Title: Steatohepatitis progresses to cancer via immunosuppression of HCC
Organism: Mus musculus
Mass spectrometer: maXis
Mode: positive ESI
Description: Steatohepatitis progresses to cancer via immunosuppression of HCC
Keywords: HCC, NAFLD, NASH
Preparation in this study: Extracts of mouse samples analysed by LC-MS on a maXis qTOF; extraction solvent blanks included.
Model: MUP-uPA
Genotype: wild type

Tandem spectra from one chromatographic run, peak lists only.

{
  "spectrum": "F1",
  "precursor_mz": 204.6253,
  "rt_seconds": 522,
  "m_z": [82.9823, 95.0869, 107.0877, 112.9911, 121.1024, 124.1083, 131.0020, 134.9903, 135.1160, 149.0136, 167.0239, 184.1114, 193.1170, 202.1217],
  "intensity": [13, 14, 9, 9, 13, 8, 64, 9, 14, 86, 26, 11, 100, 69]
}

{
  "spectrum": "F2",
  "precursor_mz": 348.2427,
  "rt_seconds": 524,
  "m_z": [112.0283, 121.1045, 131.0016, 149.0133, 149.1391, 223.0550, 230.1359, 237.2189, 293.1776, 311.1887, 311.2596, 312.2580, 329.1990, 348.2432],
  "intensity": [10, 2, 4, 2, 2, 2, 12, 5, 5, 11, 4, 2, 5, 100]
}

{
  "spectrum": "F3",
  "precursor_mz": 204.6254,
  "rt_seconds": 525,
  "m_z": [83.0863, 97.0639, 109.1047, 111.1196, 121.1007, 131.0034, 149.0128, 153.1275, 167.0223, 184.1123, 189.0029, 193.1169, 194.1194, 202.1198],
  "intensity": [13, 7, 7, 7, 17, 46, 55, 9, 24, 8, 7, 100, 14, 11]
}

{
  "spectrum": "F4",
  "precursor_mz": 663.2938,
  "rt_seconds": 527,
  "m_z": [155.0097, 229.0455, 337.2731, 338.2784, 339.2855, 363.3113, 365.2699, 367.2317, 369.1877, 645.2678, 646.2887, 660.4139, 661.4443, 663.2967],
  "intensity": [11, 8, 100, 20, 10, 10, 6, 8, 6, 11, 6, 10, 11, 25]
}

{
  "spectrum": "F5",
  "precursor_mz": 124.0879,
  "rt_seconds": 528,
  "m_z": [80.0467, 90.9466, 106.9926, 108.0446, 113.9613, 115.9592, 124.0870],
  "intensity": [13, 9, 7, 11, 15, 23, 100]
}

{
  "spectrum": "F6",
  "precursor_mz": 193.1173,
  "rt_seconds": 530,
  "m_z": [93.0696, 97.0683, 119.0050, 126.9626, 131.0035, 135.1101, 135.9638, 146.9723, 149.1303, 161.9785, 163.1413, 163.9858, 167.0207, 193.1172],
  "intensity": [29, 31, 24, 35, 97, 46, 33, 26, 36, 27, 42, 28, 29, 100]
}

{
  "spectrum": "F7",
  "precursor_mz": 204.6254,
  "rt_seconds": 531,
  "m_z": [95.0874, 97.1021, 98.9763, 111.1160, 121.0990, 131.0025, 132.0639, 137.1301, 149.0125, 167.0247, 184.0430, 184.1122, 193.1175, 202.1232],
  "intensity": [5, 3, 5, 3, 5, 36, 4, 4, 39, 28, 4, 12, 100, 8]
}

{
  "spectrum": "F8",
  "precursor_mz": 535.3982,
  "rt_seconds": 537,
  "m_z": [86.0972, 104.1076, 125.0005, 163.1494, 184.0733, 185.0792, 258.1131, 355.3198, 520.3735, 532.3712, 533.2625, 533.3792, 533.4374, 535.4007],
  "intensity": [5, 37, 11, 3, 100, 10, 4, 5, 8, 11, 4, 7, 5, 4]
}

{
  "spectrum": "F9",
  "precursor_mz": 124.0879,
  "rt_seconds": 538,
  "m_z": [82.9448, 97.0251, 102.9672, 115.9664, 124.0864],
  "intensity": [11, 12, 8, 12, 100]
}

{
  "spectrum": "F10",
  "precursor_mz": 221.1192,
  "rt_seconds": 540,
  "m_z": [117.0699, 131.0032, 131.0852, 136.0491, 136.9326, 139.0130, 148.9774, 149.0142, 152.0251, 162.1362, 167.0760, 184.0903, 193.1086, 221.1181],
  "intensity": [11, 12, 13, 9, 8, 9, 9, 8, 10, 8, 8, 18, 8, 100]
}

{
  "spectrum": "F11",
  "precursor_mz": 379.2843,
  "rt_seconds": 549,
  "m_z": [93.0707, 131.0869, 135.1189, 161.1325, 171.1160, 175.1488, 189.1307, 203.1769, 259.2414, 269.2253, 287.2376, 288.2455, 377.2670, 379.2820],
  "intensity": [5, 5, 6, 4, 5, 6, 4, 8, 4, 10, 45, 8, 100, 62]
}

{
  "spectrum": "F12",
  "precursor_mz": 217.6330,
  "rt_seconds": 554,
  "m_z": [81.0728, 121.1021, 123.1150, 131.0018, 149.0122, 165.1675, 167.0252, 175.0698, 175.1496, 197.1202, 198.1230, 199.1155, 203.1794, 206.1252],
  "intensity": [8, 7, 9, 38, 54, 8, 6, 6, 6, 100, 11, 6, 6, 74]
}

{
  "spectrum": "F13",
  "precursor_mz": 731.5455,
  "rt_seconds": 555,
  "m_z": [184.0737, 377.2666, 378.2696, 379.2753, 551.3976, 551.8989, 729.4599],
  "intensity": [30, 100, 21, 3, 2, 3, 2]
}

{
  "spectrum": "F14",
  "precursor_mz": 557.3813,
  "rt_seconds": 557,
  "m_z": [81.0718, 145.1015, 166.0986, 184.0750, 208.0822, 279.2276, 290.1873, 332.1440, 536.3427, 554.3533, 554.4299, 555.3647, 555.4346, 557.3807],
  "intensity": [4, 3, 4, 6, 3, 5, 3, 6, 3, 10, 6, 23, 4, 100]
}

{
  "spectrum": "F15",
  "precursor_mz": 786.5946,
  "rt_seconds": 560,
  "m_z": [126.0202, 146.9828, 184.0739, 185.0763, 392.2788, 430.2208, 448.2462, 578.5167, 782.5724, 783.5692, 784.4283, 784.5093, 784.5788, 786.5997],
  "intensity": [3, 4, 100, 7, 3, 7, 5, 3, 9, 10, 3, 5, 7, 27]
}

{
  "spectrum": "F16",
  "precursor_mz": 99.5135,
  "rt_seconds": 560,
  "m_z": [79.0026, 86.0982, 86.9989, 89.0097, 90.9486, 96.0005, 97.0104, 97.0306],
  "intensity": [96, 53, 72, 83, 55, 66, 100, 66]
}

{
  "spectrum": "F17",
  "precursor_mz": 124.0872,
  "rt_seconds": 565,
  "m_z": [81.0346, 115.9671, 124.0899],
  "intensity": [5, 5, 100]
}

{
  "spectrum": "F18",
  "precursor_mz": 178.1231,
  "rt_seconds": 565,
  "m_z": [114.9398, 119.0501, 125.0716, 136.1011, 144.0636, 155.9718, 156.9755, 178.1215],
  "intensity": [11, 18, 10, 9, 5, 9, 6, 100]
}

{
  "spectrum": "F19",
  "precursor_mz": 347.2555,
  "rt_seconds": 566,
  "m_z": [85.1035, 97.1027, 100.0468, 114.9693, 180.0081, 302.8641, 314.0393, 315.7131, 322.6700, 323.6745, 337.2209, 337.7343, 340.7481, 347.2549],
  "intensity": [6, 5, 6, 5, 7, 5, 6, 5, 23, 9, 8, 7, 5, 100]
}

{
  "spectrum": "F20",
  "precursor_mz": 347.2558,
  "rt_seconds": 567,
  "m_z": [131.0031, 149.0116, 195.0958, 203.0911, 208.1416, 239.2351, 260.1945, 313.2041, 314.6764, 327.2425, 331.2181, 331.6846, 333.2940, 347.2564],
  "intensity": [4, 6, 6, 5, 7, 5, 4, 17, 5, 8, 6, 4, 4, 100]
}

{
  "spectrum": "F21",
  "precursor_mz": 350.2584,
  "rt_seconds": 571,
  "m_z": [85.0999, 112.0296, 121.0326, 131.0029, 223.0508, 231.1446, 239.2346, 295.1938, 313.2087, 313.2726, 314.2816, 331.2163, 331.2862, 350.2601],
  "intensity": [7, 24, 6, 9, 8, 13, 6, 5, 7, 6, 5, 15, 5, 100]
}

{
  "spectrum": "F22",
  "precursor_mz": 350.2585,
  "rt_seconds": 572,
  "m_z": [95.0885, 112.0298, 131.0028, 149.0048, 223.0479, 231.1458, 295.1981, 313.1992, 313.2747, 314.2025, 329.1592, 331.2150, 348.2590, 350.2590],
  "intensity": [7, 30, 13, 6, 22, 21, 6, 9, 8, 6, 9, 17, 22, 100]
}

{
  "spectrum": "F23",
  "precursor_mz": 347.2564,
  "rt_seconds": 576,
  "m_z": [123.1171, 131.0023, 147.9390, 165.1320, 171.1155, 173.1137, 239.2368, 247.9579, 297.1915, 317.7632, 328.2890, 331.2935, 345.2321, 347.2533],
  "intensity": [4, 5, 5, 5, 6, 6, 6, 4, 4, 4, 5, 5, 4, 100]
}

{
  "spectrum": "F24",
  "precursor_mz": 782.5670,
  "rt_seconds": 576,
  "m_z": [86.0954, 146.9817, 184.0741, 577.5159, 578.5209, 599.5009, 600.5052, 723.4923, 724.5035, 779.4988, 779.5570, 780.5135, 780.5651, 782.5637],
  "intensity": [10, 19, 100, 18, 6, 23, 6, 25, 7, 9, 11, 7, 6, 98]
}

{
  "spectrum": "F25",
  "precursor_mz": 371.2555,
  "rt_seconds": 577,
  "m_z": [131.0025, 149.0100, 231.1430, 295.1910, 313.2064, 331.2179, 349.2116, 350.2604, 350.7636, 351.1293, 351.2625, 369.2370, 369.3423, 371.2542],
  "intensity": [11, 9, 15, 8, 9, 20, 8, 100, 41, 6, 13, 6, 6, 97]
}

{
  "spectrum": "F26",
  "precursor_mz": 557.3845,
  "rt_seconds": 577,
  "m_z": [88.0407, 106.0502, 235.1316, 291.1687, 369.3374, 431.8077, 432.3039, 449.3031, 536.3420, 537.4261, 541.3948, 554.3441, 555.3661, 557.3818],
  "intensity": [5, 6, 5, 4, 19, 6, 6, 7, 9, 5, 5, 11, 30, 100]
}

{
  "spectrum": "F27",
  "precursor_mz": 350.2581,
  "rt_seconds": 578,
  "m_z": [85.1033, 95.0878, 112.0285, 131.0029, 149.0101, 231.1470, 239.2402, 295.1924, 313.2050, 313.2721, 314.2173, 331.2141, 331.2880, 350.2583],
  "intensity": [13, 7, 12, 12, 13, 11, 15, 9, 26, 37, 6, 29, 18, 100]
}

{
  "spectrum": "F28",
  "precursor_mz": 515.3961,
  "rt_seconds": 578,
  "m_z": [131.0012, 142.0278, 223.0476, 231.1428, 295.1954, 313.2053, 331.2173, 350.2598, 350.7605, 351.2606, 387.2403, 473.3017, 513.3571, 515.3963],
  "intensity": [4, 14, 7, 13, 6, 8, 11, 100, 52, 10, 12, 5, 22, 31]
}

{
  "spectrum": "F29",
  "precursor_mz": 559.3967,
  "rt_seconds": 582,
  "m_z": [207.1296, 235.1288, 250.1944, 259.1689, 319.2205, 337.2278, 386.2193, 421.2287, 541.3839, 543.3969, 556.3661, 557.3834, 557.4449, 559.3945],
  "intensity": [4, 9, 4, 4, 7, 9, 3, 3, 4, 4, 8, 87, 7, 100]
}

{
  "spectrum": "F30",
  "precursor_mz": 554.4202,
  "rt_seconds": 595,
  "m_z": [131.0006, 207.1319, 244.1508, 321.2074, 322.2108, 339.2211, 339.2922, 340.2246, 357.2299, 376.2734, 376.7750, 377.2777, 395.2470, 554.4217],
  "intensity": [4, 5, 12, 11, 3, 24, 4, 7, 6, 100, 48, 11, 4, 25]
}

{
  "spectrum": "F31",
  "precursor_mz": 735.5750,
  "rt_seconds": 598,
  "m_z": [125.0000, 184.0739, 185.0775, 379.2829, 380.2874, 732.4966, 733.5304, 733.6273, 735.5767],
  "intensity": [7, 100, 5, 64, 11, 2, 6, 2, 14]
}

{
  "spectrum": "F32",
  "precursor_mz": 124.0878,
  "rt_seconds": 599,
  "m_z": [115.9642, 124.0876],
  "intensity": [14, 100]
}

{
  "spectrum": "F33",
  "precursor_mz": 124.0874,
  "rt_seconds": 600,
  "m_z": [115.9664, 124.0870],
  "intensity": [6, 100]
}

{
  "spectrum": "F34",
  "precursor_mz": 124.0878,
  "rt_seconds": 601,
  "m_z": [80.0541, 83.0616, 124.0871],
  "intensity": [5, 5, 100]
}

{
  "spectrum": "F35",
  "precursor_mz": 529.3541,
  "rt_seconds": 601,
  "m_z": [81.0709, 133.0999, 142.0223, 251.2399, 341.3034, 355.3118, 395.7653, 399.3020, 400.3102, 491.3724, 511.3532, 527.3621, 527.4150, 529.3524],
  "intensity": [3, 2, 3, 5, 4, 3, 2, 3, 3, 2, 3, 3, 4, 100]
}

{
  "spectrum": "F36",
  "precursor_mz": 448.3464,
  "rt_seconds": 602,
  "m_z": [92.0633, 136.0752, 165.0545, 182.0807, 184.9522, 194.1174, 233.2308, 333.2804, 337.1447, 413.3387, 415.3507, 431.3418, 446.3198, 448.3506],
  "intensity": [14, 73, 34, 100, 21, 16, 20, 19, 14, 17, 18, 23, 14, 42]
}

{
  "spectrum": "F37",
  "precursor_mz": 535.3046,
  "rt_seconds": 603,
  "m_z": [142.0258, 167.1066, 397.3780, 399.7725, 408.7747, 478.2286, 478.3366, 497.2769, 498.2857, 515.3675, 532.3674, 533.3391, 533.3818, 535.3056],
  "intensity": [25, 6, 9, 5, 4, 4, 6, 9, 4, 7, 20, 7, 33, 100]
}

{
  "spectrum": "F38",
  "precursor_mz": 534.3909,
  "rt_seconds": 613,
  "m_z": [119.0869, 142.0277, 173.1309, 244.0302, 251.0922, 362.3794, 363.3823, 380.3937, 516.3693, 518.3858, 531.3124, 531.3648, 532.3740, 534.3899],
  "intensity": [7, 12, 7, 6, 6, 28, 8, 13, 6, 5, 12, 100, 59, 67]
}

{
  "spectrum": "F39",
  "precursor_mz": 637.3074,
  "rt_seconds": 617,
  "m_z": [147.1164, 307.2662, 313.2742, 337.0227, 393.0924, 394.0935, 525.1791, 526.1862, 581.2435, 582.2475, 583.2599, 634.4067, 635.4393, 637.3074],
  "intensity": [3, 3, 3, 13, 9, 2, 13, 3, 36, 13, 3, 2, 6, 100]
}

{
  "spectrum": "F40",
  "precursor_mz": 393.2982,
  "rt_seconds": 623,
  "m_z": [131.0040, 173.0222, 184.9840, 187.0264, 313.3150, 331.1714, 331.1965, 349.1890, 351.2732, 364.2248, 367.1953, 372.2101, 391.2859, 393.2978],
  "intensity": [11, 11, 13, 12, 10, 20, 18, 31, 20, 10, 19, 13, 11, 100]
}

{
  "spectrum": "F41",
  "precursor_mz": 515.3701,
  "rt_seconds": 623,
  "m_z": [83.0857, 163.0718, 191.1062, 248.1377, 262.1461, 290.1873, 318.2160, 391.3272, 462.2637, 495.3428, 497.3586, 512.3372, 513.3533, 515.3698],
  "intensity": [3, 3, 9, 4, 4, 3, 3, 3, 4, 3, 4, 6, 100, 89]
}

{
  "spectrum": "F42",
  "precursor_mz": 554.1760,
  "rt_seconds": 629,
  "m_z": [207.0322, 223.0625, 225.0439, 267.0020, 281.0483, 285.0085, 286.0157, 297.0842, 299.0638, 355.0697, 356.0743, 371.1021, 372.1064, 373.0947],
  "intensity": [13, 63, 45, 12, 15, 30, 11, 17, 33, 64, 18, 100, 21, 19]
}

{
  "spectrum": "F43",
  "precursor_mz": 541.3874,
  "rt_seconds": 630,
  "m_z": [142.0265, 225.0428, 226.0468, 231.1722, 285.0099, 286.0094, 287.0038, 318.2144, 356.0676, 357.0713, 372.1016, 373.1039, 539.3730, 541.3880],
  "intensity": [3, 4, 4, 4, 5, 4, 5, 5, 5, 6, 5, 4, 25, 100]
}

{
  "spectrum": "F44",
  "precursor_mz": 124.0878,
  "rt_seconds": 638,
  "m_z": [116.9772, 124.0884],
  "intensity": [5, 100]
}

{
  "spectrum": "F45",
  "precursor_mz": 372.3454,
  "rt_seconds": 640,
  "m_z": [147.1162, 148.8254, 159.1140, 189.1205, 193.1973, 199.1454, 279.2322, 311.2299, 323.2642, 329.2567, 354.3039, 355.2612, 370.3010, 370.3461],
  "intensity": [50, 38, 37, 44, 28, 24, 29, 28, 33, 29, 27, 100, 35, 33]
}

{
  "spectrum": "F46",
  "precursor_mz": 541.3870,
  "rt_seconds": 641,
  "m_z": [81.0692, 189.1225, 191.1047, 251.2015, 262.1493, 369.3410, 377.7630, 438.3553, 503.4108, 522.4179, 538.3356, 538.3963, 539.3693, 541.3860],
  "intensity": [6, 6, 6, 5, 6, 6, 6, 5, 7, 6, 5, 5, 86, 100]
}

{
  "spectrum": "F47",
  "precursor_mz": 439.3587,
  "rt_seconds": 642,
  "m_z": [107.0887, 123.1157, 147.1154, 163.1486, 183.0436, 190.9698, 215.1706, 244.2203, 257.2341, 260.2301, 299.2424, 419.3472, 423.2961, 439.3577],
  "intensity": [23, 22, 24, 16, 16, 16, 20, 18, 18, 25, 19, 23, 16, 100]
}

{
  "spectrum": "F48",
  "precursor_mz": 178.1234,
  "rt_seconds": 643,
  "m_z": [94.9013, 119.0530, 130.0776, 136.0842, 139.0877, 160.0821, 162.0628, 178.1205],
  "intensity": [10, 44, 5, 8, 6, 12, 8, 100]
}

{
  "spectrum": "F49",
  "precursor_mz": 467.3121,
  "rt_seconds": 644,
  "m_z": [98.9821, 155.0121, 183.0428, 201.0523, 228.2053, 341.3044, 342.3061, 447.3339, 449.2575, 449.3015, 449.3644, 450.3137, 465.3524, 467.3120],
  "intensity": [5, 7, 58, 22, 4, 100, 20, 6, 4, 27, 5, 6, 10, 18]
}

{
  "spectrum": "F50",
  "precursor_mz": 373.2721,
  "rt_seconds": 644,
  "m_z": [112.1197, 149.0099, 180.0951, 213.1652, 233.1504, 239.1865, 246.1571, 260.1235, 317.3289, 355.0686, 355.2541, 356.0714, 371.3438, 373.2722],
  "intensity": [6, 5, 6, 7, 6, 6, 7, 6, 6, 10, 13, 6, 6, 100]
}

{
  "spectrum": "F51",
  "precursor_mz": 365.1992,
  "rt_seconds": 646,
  "m_z": [167.0147, 167.0389, 185.0114, 185.0488, 195.0671, 199.0000, 201.0061, 201.0319, 203.0161, 269.0862, 323.6718, 347.2660, 363.1800, 365.2000],
  "intensity": [22, 19, 33, 15, 21, 13, 15, 12, 14, 13, 12, 11, 12, 100]
}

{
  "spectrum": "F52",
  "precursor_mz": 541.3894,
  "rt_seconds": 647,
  "m_z": [121.1037, 149.0960, 205.1523, 219.1325, 219.1575, 263.1494, 318.2107, 353.2757, 369.3409, 399.3252, 504.4159, 538.2895, 539.3705, 541.3864],
  "intensity": [6, 6, 7, 7, 8, 6, 7, 7, 10, 7, 6, 7, 79, 100]
}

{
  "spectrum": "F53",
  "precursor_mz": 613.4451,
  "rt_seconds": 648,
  "m_z": [95.0883, 135.1253, 275.1062, 279.2290, 305.2567, 307.2632, 422.2926, 595.4470, 610.3449, 610.4152, 611.3553, 611.4277, 611.5170, 613.4443],
  "intensity": [5, 3, 3, 3, 4, 6, 3, 5, 8, 9, 5, 24, 5, 100]
}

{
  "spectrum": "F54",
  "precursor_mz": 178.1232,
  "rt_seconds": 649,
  "m_z": [119.0484, 151.0992, 159.0140, 178.1211],
  "intensity": [10, 8, 4, 100]
}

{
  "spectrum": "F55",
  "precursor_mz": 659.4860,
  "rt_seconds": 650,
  "m_z": [137.1339, 140.0687, 184.0695, 203.1081, 260.1414, 393.3707, 638.4636, 641.4716, 646.8123, 656.4590, 657.3090, 657.4082, 657.4742, 659.4857],
  "intensity": [5, 8, 8, 5, 5, 6, 5, 7, 5, 16, 5, 8, 69, 100]
}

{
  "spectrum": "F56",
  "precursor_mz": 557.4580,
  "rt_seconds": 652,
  "m_z": [95.0859, 133.1089, 145.1008, 149.0941, 161.1325, 167.1063, 279.2340, 307.2626, 375.3233, 377.3427, 539.4332, 554.3221, 555.4315, 557.4565],
  "intensity": [9, 8, 7, 7, 8, 10, 10, 8, 7, 11, 7, 8, 12, 100]
}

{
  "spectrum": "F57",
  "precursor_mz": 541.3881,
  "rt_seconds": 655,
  "m_z": [189.1250, 191.1019, 219.1362, 279.2336, 290.1782, 318.2132, 339.2598, 410.7552, 503.4193, 521.4392, 523.3848, 538.3501, 539.3719, 541.3849],
  "intensity": [5, 6, 5, 5, 9, 6, 5, 5, 5, 5, 5, 7, 57, 100]
}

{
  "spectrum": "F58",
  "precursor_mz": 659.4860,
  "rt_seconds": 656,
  "m_z": [123.0829, 129.0725, 140.0682, 149.0956, 307.2715, 502.3347, 524.4955, 620.4360, 641.4789, 643.4918, 656.4549, 656.5204, 657.4699, 659.4877],
  "intensity": [3, 3, 4, 5, 4, 4, 5, 5, 6, 5, 12, 9, 43, 100]
}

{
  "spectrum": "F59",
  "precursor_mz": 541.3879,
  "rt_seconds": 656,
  "m_z": [123.1227, 159.1134, 189.0109, 191.1078, 219.1384, 383.3423, 485.4031, 523.3751, 524.3932, 525.3922, 538.3517, 539.2960, 539.3723, 541.3875],
  "intensity": [3, 4, 4, 6, 3, 3, 4, 5, 5, 4, 5, 3, 18, 100]
}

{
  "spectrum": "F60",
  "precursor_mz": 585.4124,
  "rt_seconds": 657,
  "m_z": [88.0432, 98.9858, 146.9968, 161.1003, 397.3720, 410.3669, 445.3665, 569.4199, 582.3695, 583.3211, 583.3633, 583.4058, 583.4681, 585.4147],
  "intensity": [7, 7, 5, 6, 23, 8, 5, 5, 12, 6, 12, 21, 20, 100]
}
